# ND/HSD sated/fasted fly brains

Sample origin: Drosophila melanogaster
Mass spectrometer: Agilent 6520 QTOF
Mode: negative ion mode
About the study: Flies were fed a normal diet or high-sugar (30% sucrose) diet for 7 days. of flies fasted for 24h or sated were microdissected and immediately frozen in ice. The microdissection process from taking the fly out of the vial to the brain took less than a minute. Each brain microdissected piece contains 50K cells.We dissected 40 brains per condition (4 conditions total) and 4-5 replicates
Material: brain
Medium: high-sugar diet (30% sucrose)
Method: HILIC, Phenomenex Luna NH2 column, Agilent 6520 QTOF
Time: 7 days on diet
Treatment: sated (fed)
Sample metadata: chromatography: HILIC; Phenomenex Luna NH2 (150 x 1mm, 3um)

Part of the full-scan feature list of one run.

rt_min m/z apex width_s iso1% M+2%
20.28 156.946 2.0e3 70 - -
20.28 132.936 1.6e3 56 - -
20.28 236.910 9.5e2 20 - -
20.29 265.157 7.4e2 19 - -
20.31 270.880 1.2e3 17 - -
20.31 354.853 8.4e2 62 - -
20.31 98.952 8.1e2 33 - -
20.33 983.999 8.0e2 18 - -
20.33 554.127 6.8e2 8 - -
20.34 671.080 8.1e2 9 - -
20.34 414.870 8.1e2 9 - -
20.36 306.075 2.6e3 29 14 -
20.36 272.089 8.5e2 19 - -
20.39 116.928 2.1e3 9 - -
20.39 270.886 1.8e3 6 - -
20.39 176.895 1.7e3 12 - -
20.39 195.906 1.7e3 7 - -
20.39 334.870 1.1e3 14 - -
20.39 259.919 8.6e2 30 - -
20.39 293.888 8.1e2 13 - -
20.41 257.925 1.5e3 17 - -
20.41 428.837 1.2e3 13 45 -
20.41 248.972 1.2e3 10 - -
20.41 181.015 8.8e2 10 - -
20.41 171.139 7.6e2 28 - -
20.43 254.915 1.0e3 8 - -
20.43 578.815 8.2e2 16 - -
20.43 174.051 7.8e2 11 - -
20.43 346.057 7.7e2 21 - -
20.43 173.078 7.5e2 28 - -
20.44 338.894 2.0e3 36 - -
20.44 386.035 1.2e3 6 - -
20.44 138.939 1.0e3 20 - -
20.44 150.937 8.2e2 34 - -
20.46 116.962 2.3e3 34 - -
20.46 432.830 8.0e2 10 - -
20.48 210.915 1.9e3 38 - -
20.48 143.107 7.4e2 24 - -
20.48 408.879 7.1e2 19 - -
20.49 114.926 9.8e2 17 - -
20.51 214.923 8.2e2 14 - -
20.53 1030.013 7.3e2 56 - -
20.54 279.174 1.4e3 23 - -
20.54 176.932 1.3e3 7 - -
20.54 195.906 7.0e2 9 - -
20.56 270.881 1.5e3 41 - -
20.56 256.895 9.7e2 5 - -
20.56 354.848 9.2e2 25 - -
20.58 208.933 8.5e2 22 - -
20.59 518.001 8.5e2 14 - -
20.61 384.031 1.9e3 9 - -
20.61 233.924 1.6e3 48 - -
20.61 400.006 9.3e2 10 - -
20.61 401.995 7.8e2 13 - -
20.63 370.020 2.0e3 10 24 -
20.63 252.922 1.9e3 12 - -
20.64 440.025 1.6e3 9 - -
20.64 739.031 8.6e2 10 - -
20.64 374.854 7.0e2 11 - -
20.66 397.864 1.8e3 34 - -
20.66 212.910 8.7e2 33 - -
20.68 385.029 7.1e2 12 - -
20.69 210.918 1.9e3 24 - -
20.73 137.937 8.2e2 31 - -
20.73 494.941 7.3e2 20 - -
20.74 288.909 8.6e2 24 - -
20.74 254.908 8.4e2 7 - -
20.76 186.994 8.4e2 10 - -
20.78 214.918 8.6e2 14 - -
20.83 259.922 7.2e2 18 - -
20.86 288.911 7.6e2 8 - -
20.88 121.131 1.1e3 25 - -
20.91 257.926 1.1e3 8 - -
20.91 275.090 9.8e2 8 - -
20.91 390.868 9.7e2 20 - -
20.91 638.781 7.5e2 24 - -
20.93 194.936 2.1e3 11 - -
21.04 401.992 9.1e2 8 - -
21.06 369.023 1.9e3 10 - -
21.06 384.996 1.6e3 11 - -
21.06 658.950 1.2e3 6 44 -
21.06 562.962 9.3e2 12 - -
21.06 598.979 8.7e2 11 - -
21.06 640.938 6.8e2 9 - -
21.14 414.877 1.4e3 9 - -
21.18 1031.978 7.4e2 16 - -
21.19 587.306 1.1e3 11 - -
21.23 174.057 7.3e2 8 - -
21.23 477.835 7.0e2 8 - -
21.24 192.905 1.9e3 17 - -
21.24 996.011 1.9e3 20 - -
21.24 1030.011 1.8e3 9 - -
21.24 167.024 1.1e3 29 - -
21.24 408.880 8.2e2 5 - -
21.24 171.138 7.9e2 68 - -
21.24 605.993 7.4e2 6 - -
21.24 455.834 7.4e2 46 - -
21.26 252.921 1.7e3 10 - -
21.28 283.264 7.3e2 21 - -
21.29 248.974 7.7e2 8 - -
21.29 490.804 7.7e2 14 - -
21.29 458.825 7.1e2 6 - -
21.31 350.853 9.4e2 27 - -
21.31 137.026 9.3e2 11 - -
21.31 416.873 6.9e2 4 - -
21.31 208.071 6.8e2 35 - -
21.36 189.040 1.0e3 9 - -
21.36 638.784 8.0e2 22 - -
21.36 494.934 6.9e2 23 - -
21.38 275.016 1.9e3 12 - -
21.39 176.933 1.3e3 7 - -
21.39 439.874 1.2e3 29 - -
21.39 413.877 1.0e3 5 - -
21.39 374.857 9.2e2 23 - -
21.39 253.033 8.7e2 7 - -
21.39 458.832 8.7e2 9 - -
21.39 329.028 7.7e2 17 - -
21.39 554.813 7.1e2 28 - -
21.39 233.041 6.9e2 21 - -
21.41 214.915 1.9e3 28 - -
21.41 150.936 1.4e3 13 - -
21.41 248.971 1.0e3 6 - -
21.41 500.835 9.8e2 32 - -
21.41 198.954 7.1e2 14 - -
21.43 490.800 9.7e2 22 - -
21.43 441.873 6.9e2 17 - -
21.44 254.907 1.5e3 37 - -
21.44 371.868 9.7e2 32 - -
21.44 364.891 9.7e2 22 - -
21.49 457.833 1.0e3 37 - -
21.49 413.864 7.6e2 13 - -
21.49 225.007 7.3e2 10 - -
21.49 596.805 6.9e2 9 - -
21.49 253.025 6.8e2 12 - -
21.51 288.909 1.8e3 9 - -
21.51 212.910 1.2e3 25 - -
21.51 176.978 1.0e3 12 - -
21.51 656.791 8.4e2 45 - -
21.53 248.024 1.5e3 7 - -
21.53 638.775 9.9e2 4 - -
21.53 155.062 8.6e2 10 - -
21.53 580.814 8.5e2 39 - -
21.54 204.035 1.4e3 9 - -
21.54 441.871 9.1e2 9 - -
21.54 126.057 7.8e2 6 - -
21.54 662.156 7.7e2 11 - -
21.54 248.976 7.3e2 11 - -
21.56 155.060 1.0e3 31 - -
21.58 157.123 1.8e3 139 - -
21.58 255.233 1.3e3 51 - -
21.58 577.818 9.8e2 43 - -
21.58 309.012 7.4e2 5 - -
21.59 150.938 1.5e3 30 - -
21.59 386.986 1.1e3 18 - -
21.59 742.065 1.0e3 9 - -
21.63 179.029 2.4e3 15 - -
21.63 152.046 1.8e3 11 - -
21.63 431.111 9.9e2 17 - -
21.63 89.044 9.0e2 17 - -
21.66 111.009 2.5e3 14 - -
21.66 417.097 2.3e3 15 17 -
21.66 199.042 2.1e3 9 - -
21.66 450.948 2.0e3 18 - -
21.66 90.019 1.4e3 13 - -
21.66 302.012 1.2e3 10 - -
21.66 71.033 7.2e2 14 - -
21.68 199.044 2.0e3 14 - -
21.68 212.911 1.0e3 8 - -
21.68 329.032 9.4e2 3 - -
21.68 586.926 8.7e2 19 - -
21.69 508.949 1.8e3 14 - -
21.69 293.997 1.2e3 14 - -
21.69 374.971 1.1e3 17 - -
21.71 455.970 1.6e3 18 - -
21.71 161.020 8.0e2 12 - -
21.73 371.974 2.2e3 17 - -
21.73 125.025 8.3e2 17 - -
21.74 198.954 1.2e3 62 - -
21.76 534.944 1.6e3 30 - -
21.76 186.976 1.6e3 9 - -
21.76 176.982 1.1e3 28 - -
21.76 94.982 8.6e2 12 - -
21.76 374.857 7.9e2 18 - -
21.76 309.009 7.2e2 8 - -
21.78 395.870 2.3e3 7 - -
21.79 165.135 1.3e3 28 - -
21.79 152.934 9.1e2 12 - -
21.79 332.888 7.1e2 17 - -
21.81 260.920 1.3e3 15 - -
21.81 129.020 1.3e3 17 - -
21.81 517.851 1.1e3 54 - -
21.84 267.020 9.3e2 9 - -
21.86 184.985 1.7e3 18 - -
21.89 321.219 1.6e3 33 - -
21.89 150.937 1.4e3 29 - -
21.89 59.015 9.0e2 26 - -
21.89 248.973 8.2e2 56 - -
21.89 450.950 6.9e2 18 - -
21.89 560.803 6.8e2 10 - -
21.91 416.870 1.0e3 14 - -
21.91 432.829 7.1e2 15 - -
21.93 330.904 1.4e3 65 - -
21.93 287.912 8.2e2 15 - -
21.93 499.845 7.7e2 29 - -
21.99 533.810 1.3e3 30 - -
21.99 152.931 7.8e2 8 - -
22.01 272.878 1.5e3 8 - -
22.04 1041.043 1.8e3 5 - -
22.06 439.877 1.2e3 11 - -
22.06 1002.915 8.1e2 8 - -
22.06 248.872 6.9e2 8 - -
22.08 137.937 1.3e3 54 - -
22.08 186.977 1.3e3 18 - -
22.08 458.830 1.0e3 20 - -
22.08 399.861 8.2e2 37 - -
22.09 176.979 1.3e3 18 - -
22.09 212.910 1.0e3 16 - -
22.09 287.911 9.8e2 5 - -
22.09 596.814 7.3e2 36 47 -
22.11 138.939 1.8e3 40 - -
22.11 344.001 7.7e2 6 - -
22.13 259.921 1.9e3 69 - -
22.13 314.894 1.2e3 18 - -
22.14 165.136 1.2e3 8 - -
22.14 419.918 1.0e3 10 - -
22.14 175.954 9.1e2 21 - -
22.14 143.108 9.0e2 55 - -
22.14 253.019 8.1e2 41 - -
22.14 520.845 8.1e2 45 - -
22.16 272.881 1.5e3 27 - -
22.16 138.936 1.3e3 8 - -
22.16 383.897 9.5e2 10 - -
22.16 461.877 7.7e2 4 - -
22.18 149.968 2.7e3 9 - -
22.18 254.959 1.0e3 6 - -
22.18 287.913 8.2e2 33 - -
22.18 294.989 7.5e2 10 - -
22.18 537.803 7.3e2 32 - -
22.19 78.960 2.5e3 11 - -
22.19 371.865 1.0e3 9 - -
22.19 497.897 9.8e2 11 - -
22.19 402.908 9.0e2 8 - -
22.21 260.918 1.4e3 59 - -
22.21 150.940 1.3e3 23 - -
22.23 557.863 8.7e2 14 - -
22.23 285.047 7.5e2 20 - -
22.26 321.220 9.9e2 25 - -
22.31 176.982 1.2e3 27 - -
22.31 339.892 1.0e3 8 - -
22.31 235.920 8.6e2 12 - -
22.36 371.869 9.4e2 42 - -
22.36 501.840 8.3e2 42 - -
22.36 760.767 6.9e2 13 70 -
22.38 580.813 1.2e3 61 - -
22.38 94.981 1.0e3 58 - -
22.38 313.898 8.8e2 25 - -
22.39 314.888 1.2e3 11 - -
22.39 134.973 1.1e3 33 - -
22.39 276.883 9.7e2 21 - -
22.39 235.916 8.2e2 77 - -
22.39 171.140 8.2e2 21 - -
22.39 253.018 7.2e2 10 - -
22.43 165.136 1.0e3 40 - -
22.44 214.914 1.9e3 65 - -
22.44 98.953 1.4e3 91 - -
22.44 553.820 7.4e2 18 - -
22.46 373.860 8.5e2 33 - -
22.46 760.759 7.2e2 7 - -
22.48 254.907 1.8e3 47 - -
22.48 121.130 1.3e3 43 - -
22.48 630.793 7.0e2 32 - -
22.49 343.996 2.3e3 76 - -
22.49 138.939 1.6e3 23 - -
22.49 272.883 1.4e3 8 - -
22.49 364.889 1.2e3 26 - -
22.49 379.909 1.0e3 23 - -
22.49 152.934 8.9e2 35 - -
22.49 350.851 7.3e2 10 - -
22.51 257.924 2.3e3 91 - -
22.51 330.902 1.7e3 40 - -
22.51 311.903 1.6e3 75 - -
22.51 212.913 1.5e3 88 - -
22.51 442.869 1.3e3 55 - -
22.51 477.837 1.2e3 45 - -
22.51 216.918 8.1e2 6 - -
22.53 176.931 1.6e3 68 - -
22.54 260.920 1.3e3 62 - -
22.54 416.866 1.2e3 12 - -
22.54 176.047 1.1e3 27 - -
22.54 233.045 9.6e2 12 - -
22.56 314.893 1.1e3 25 - -
22.56 550.766 7.0e2 19 - -
22.58 366.893 7.4e2 9 - -
22.59 186.976 1.4e3 10 - -
22.59 150.937 1.4e3 20 - -
22.59 477.842 1.1e3 13 - -
22.59 655.792 7.5e2 50 - -
22.61 439.875 1.4e3 34 - -
22.61 595.786 9.2e2 18 - -
22.61 560.804 8.0e2 38 - -
22.63 252.924 1.8e3 41 - -
22.63 272.879 1.2e3 10 - -
22.63 399.865 9.9e2 23 - -
22.63 408.875 7.6e2 30 - -
22.64 270.930 9.1e2 13 - -
22.66 176.935 1.3e3 6 - -
22.66 254.910 1.3e3 5 - -
22.66 285.047 8.4e2 20 - -
22.66 276.930 7.8e2 33 - -
22.66 452.824 7.0e2 7 - -
22.68 441.876 1.4e3 16 - -
22.68 760.767 8.9e2 31 - -
22.68 186.980 8.1e2 9 - -
22.68 658.788 7.6e2 30 - -
22.69 440.041 2.1e3 12 - -
22.69 502.837 7.8e2 27 - -
22.71 138.941 1.5e3 8 - -
22.73 291.084 1.3e3 13 - -
22.73 448.002 1.0e3 10 - -
22.73 463.979 8.5e2 9 - -
22.73 463.022 7.6e2 15 - -
22.73 478.993 7.0e2 6 - -
22.73 435.085 6.9e2 17 - -
22.74 504.001 1.2e3 14 - -
22.74 439.043 7.1e2 9 - -
22.76 372.970 1.1e3 31 - -
22.76 176.980 9.1e2 24 - -
22.76 554.816 8.8e2 76 - -
22.78 691.975 8.0e2 40 - -
22.81 416.871 1.3e3 67 - -
22.81 518.038 9.1e2 25 - -
22.81 596.801 7.2e2 8 - -
22.84 354.854 1.3e3 100 - -
22.88 296.880 6.9e2 6 - -
22.89 554.812 8.0e2 31 40 -
22.89 379.907 6.8e2 13 - -
22.91 595.013 8.4e2 17 - -
22.93 343.071 2.2e3 24 32 -
22.93 214.915 1.9e3 14 - -
22.93 682.788 9.0e2 47 - -
22.93 560.803 7.4e2 14 - -
22.93 253.019 7.2e2 45 - -
22.93 519.029 7.1e2 7 - -
22.94 137.936 1.6e3 67 - -
22.94 380.904 1.4e3 104 - -
22.94 272.881 1.4e3 54 - -
22.94 364.890 1.2e3 54 - -
22.94 432.829 9.4e2 79 43 -
22.94 233.043 8.9e2 15 - -
22.96 517.037 2.5e3 22 - -
22.96 374.858 1.3e3 46 - -
22.96 150.936 1.1e3 6 - -
22.96 275.880 9.7e2 28 - -
22.96 332.883 8.5e2 8 - -
22.96 152.931 6.8e2 35 - -
22.98 270.883 2.6e3 7 - -
22.98 390.867 1.3e3 84 - -
22.98 477.841 1.0e3 6 - -
22.98 553.822 7.9e2 14 - -
22.98 759.763 7.5e2 8 - -
22.99 458.830 1.5e3 69 - -
22.99 314.894 1.2e3 18 - -
22.99 560.808 1.0e3 16 - -
22.99 176.047 8.1e2 9 - -
22.99 313.897 7.8e2 26 - -
23.01 176.932 1.3e3 9 - -
23.01 399.860 1.1e3 35 - -
23.01 595.786 8.7e2 18 - -
23.03 580.810 1.3e3 7 - -
23.03 537.804 7.3e2 72 - -
23.03 431.833 7.3e2 40 - -
23.14 301.010 8.3e2 11 - -
23.16 338.986 2.2e3 18 - -
23.16 374.858 1.2e3 16 - -
23.16 441.874 1.2e3 9 - -
23.16 371.869 1.2e3 113 - -
23.18 345.008 2.4e3 15 - -
23.18 579.816 2.1e3 77 - -
23.18 637.790 7.5e2 14 - -
23.19 516.806 7.5e2 9 - -
23.19 595.795 7.2e2 17 - -
23.21 254.904 1.2e3 11 - -
23.21 379.908 9.4e2 24 - -
23.23 212.917 9.2e2 7 - -
23.26 121.132 7.4e2 10 - -
23.28 560.804 9.2e2 4 - -
23.28 516.800 8.5e2 16 - -
23.29 691.976 6.8e2 16 - -
23.31 442.868 1.0e3 30 - -
23.31 658.795 8.1e2 8 - -
23.31 983.994 7.9e2 21 - -
23.33 260.921 1.1e3 21 - -
23.33 233.046 8.0e2 12 - -
23.36 155.061 9.4e2 35 - -
23.41 230.531 2.5e3 14 - -
23.41 254.908 1.6e3 30 - -
23.41 287.913 8.6e2 31 - -
23.41 681.794 7.6e2 54 - -
23.43 94.983 9.0e2 9 - -
23.43 332.887 8.2e2 8 - -
